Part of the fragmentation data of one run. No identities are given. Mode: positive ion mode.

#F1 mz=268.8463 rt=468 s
54.9231	35
64.9400	11
80.9501	54
82.8870	25
88.9560	9
90.9781	8
98.9910	100
123.1261	7
133.0200	12
142.9741	9
188.9801	49
209.0871	7
211.0371	7
218.9400	6

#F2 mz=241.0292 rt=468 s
54.9760	14
57.0650	20
64.9630	9
69.0100	16
81.0780	9
83.0060	20
91.0011	24
100.1020	17
105.0350	100
111.0991	9
121.0350	10
142.0580	10
199.0840	9
222.9430	37

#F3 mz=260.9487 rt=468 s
64.9650	4
81.0011	100
82.9331	17
104.9251	4
134.9751	79
140.9611	4
142.9090	4
144.9100	5
176.9561	7
201.0430	6
203.0280	10
219.0370	4
242.9270	6

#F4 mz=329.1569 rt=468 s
80.9201	49
99.0520	74
123.1140	22
134.9890	84
162.9070	17
183.1130	16
197.1040	19
203.0470	100
222.0740	17
240.0760	17
242.9760	12
255.0500	27
268.9960	13
270.9600	34

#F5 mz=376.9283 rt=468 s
80.9240	100
82.9700	12
91.0141	35
104.9481	45
123.0850	14
135.0390	33
158.9920	18
172.9200	22
191.0090	14
240.8690	33
249.1150	16
258.8720	13
298.9800	11
308.9960	16

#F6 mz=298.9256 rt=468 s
64.9230	6
81.0000	31
82.9020	12
90.9260	12
104.9721	41
117.1080	10
123.1121	7
162.8911	21
164.9431	13
230.9711	9
239.1480	7
240.8820	22
281.0630	100
282.9680	8

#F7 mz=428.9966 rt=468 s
73.0420	28
80.9110	48
91.0360	44
99.0171	79
104.9451	73
135.0101	31
167.0150	36
172.9860	41
224.9460	28
240.9471	77
248.9690	40
292.9580	49
358.9561	100
371.0580	37

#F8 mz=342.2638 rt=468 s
57.0890	34
64.9640	25
72.9480	73
80.9080	53
91.0730	85
99.0570	31
102.0040	28
123.0570	100
161.9910	44
164.0310	26
226.0470	38
282.1320	28
300.0771	65
326.1550	27

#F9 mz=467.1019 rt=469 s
80.9221	48
82.8950	27
91.0731	27
135.0361	94
218.8430	37
249.0631	28
262.9010	52
271.0750	30
273.0990	38
330.9961	100
340.8530	32
350.9510	33
398.9300	33
409.0570	25

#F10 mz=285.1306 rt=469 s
56.9460	4
81.0201	100
83.9930	6
88.0460	3
90.8840	30
98.9361	3
123.0731	5
149.0180	13
158.9391	6
217.0510	6
224.8880	4
243.1420	3
268.8060	4
269.1490	4

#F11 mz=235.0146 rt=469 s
56.9180	92
81.0480	9
86.0660	16
95.0480	7
98.9760	5
101.0051	5
102.1210	18
109.1030	5
121.1311	6
123.1140	17
175.0080	8
177.0421	8
179.0990	100
217.2030	9

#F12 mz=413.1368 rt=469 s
80.9201	100
82.9380	77
91.0080	76
123.0461	16
140.9580	23
142.9171	77
158.8960	37
208.9810	37
216.9641	71
218.9120	71
226.9270	27
276.9150	17
301.0960	25
345.0300	25

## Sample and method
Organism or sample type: Homo sapiens
Instrument: Orbitrap Eclipse
Method: MS/MS in quadrupole linear ion trap
Material: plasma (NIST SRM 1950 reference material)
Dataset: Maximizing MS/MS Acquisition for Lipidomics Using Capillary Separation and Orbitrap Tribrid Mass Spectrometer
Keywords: lipidomics, nanoLC, tribrid instrument
